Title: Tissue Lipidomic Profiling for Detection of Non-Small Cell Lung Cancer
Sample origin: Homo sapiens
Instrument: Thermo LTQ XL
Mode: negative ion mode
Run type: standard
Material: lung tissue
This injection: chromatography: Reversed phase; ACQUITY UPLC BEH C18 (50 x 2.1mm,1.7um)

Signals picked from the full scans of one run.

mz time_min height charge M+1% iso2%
163.0506 14.10 5.5e4 - - -
171.0304 14.10 5.5e4 - - -
411.1262 14.10 5.1e4 - - -
149.0347 14.10 5.0e4 - - -
785.6639 14.10 4.4e4 - - -
112.9896 14.10 4.4e4 - - -
736.1377 14.10 4.1e4 - - -
116.9196 14.10 4.0e4 - - -
699.9151 14.10 4.0e4 - - -
225.0615 14.10 3.8e4 - - -
337.2058 14.10 3.7e4 - - -
111.0188 14.10 3.2e4 - - -
135.9699 14.10 2.7e4 - - -
271.9573 14.12 5.2e4 - - -
164.0458 14.12 3.7e4 - - -
104.0241 14.12 3.6e4 - - -
176.9614 14.12 3.5e4 - - -
407.1133 14.12 2.9e4 - - -
189.8883 14.14 5.8e4 - - -
683.1219 14.14 5.4e4 - - -
399.0680 14.14 4.8e4 - - -
200.9542 14.14 4.3e4 - - -
230.9316 14.14 3.7e4 - - -
132.0556 14.14 3.6e4 - - -
181.0857 14.14 3.3e4 - - -
139.0031 14.14 3.3e4 - - -
219.8783 14.14 3.1e4 - - -
452.9230 14.14 3.0e4 - - -
185.0816 14.14 2.8e4 - - -
274.9607 14.16 5.3e4 - - -
307.9340 14.16 4.9e4 - - -
115.0388 14.16 4.8e4 - - -
221.1545 14.16 3.5e4 - - -
196.0622 14.16 2.6e4 - - -
516.9891 14.18 5.6e4 - - -
193.0292 14.18 4.8e4 - - -
279.0100 14.18 4.6e4 - - -
924.9806 14.18 4.3e4 - - -
149.0445 14.18 4.1e4 - - -
462.0641 14.18 3.9e4 - - -
576.1002 14.18 3.6e4 - - -
684.2293 14.20 4.9e4 - - -
112.9517 14.20 4.9e4 - - -
440.0263 14.22 5.4e4 - - -
101.9796 14.22 4.8e4 - - -
265.0877 14.24 4.1e4 - - -
377.0617 14.26 4.9e4 - - -
232.9302 14.26 3.1e4 - - -
743.6554 14.28 5.6e4 - - -
752.6789 14.28 5.4e4 - - -
162.0301 14.28 4.7e4 - - -
343.9260 14.28 4.0e4 - - -
236.0288 14.28 3.8e4 - - -
423.0339 14.28 3.6e4 - - -
363.0101 14.28 3.4e4 - - -
820.6649 14.30 5.9e4 - - -
240.9288 14.30 4.9e4 - - -
155.0353 14.30 4.4e4 - - -
159.0298 14.30 4.0e4 - - -
208.0723 14.30 3.2e4 - - -
145.0397 14.32 4.2e4 - - -
186.8874 14.32 4.1e4 - - -
140.0342 14.32 3.9e4 - - -
189.0762 14.32 2.6e4 - - -
186.0667 14.34 4.3e4 - - -
255.9295 14.34 4.2e4 - - -
607.0470 14.34 2.6e4 - - -
163.0141 14.36 5.6e4 - - -
228.9028 14.36 3.9e4 - - -
169.0863 14.36 2.6e4 - - -
111.0187 14.36 2.4e4 - - -
131.0702 14.38 5.7e4 - - -
308.9165 14.38 5.2e4 - - -
226.9658 14.38 4.8e4 - - -
235.0628 14.38 4.7e4 - - -
220.8772 14.38 3.8e4 - - -
368.8900 14.38 3.4e4 - - -
120.0555 14.40 4.5e4 - - -
302.9533 14.40 4.1e4 - - -
118.0286 14.40 3.9e4 - - -
115.0388 14.40 3.9e4 - - -
112.0028 14.40 3.7e4 - - -
127.0026 14.40 3.3e4 - - -
192.8898 14.42 5.7e4 - - -
112.9516 14.42 5.2e4 - - -
104.9526 14.42 4.9e4 - - -
512.9911 14.42 4.4e4 - - -
184.0510 14.42 4.0e4 - - -
199.0621 14.42 3.4e4 - - -
151.0503 14.42 3.3e4 - - -
229.0811 14.42 3.0e4 - - -
187.0617 14.44 4.4e4 - - -
248.0576 14.44 4.1e4 - - -
327.0712 14.44 4.1e4 - - -
225.0359 14.44 3.5e4 - - -
499.1286 14.44 3.4e4 - - -
139.0029 14.44 3.0e4 - - -
696.6514 14.46 5.8e4 - - -
262.9786 14.46 4.3e4 - - -
576.1000 14.46 4.2e4 - - -
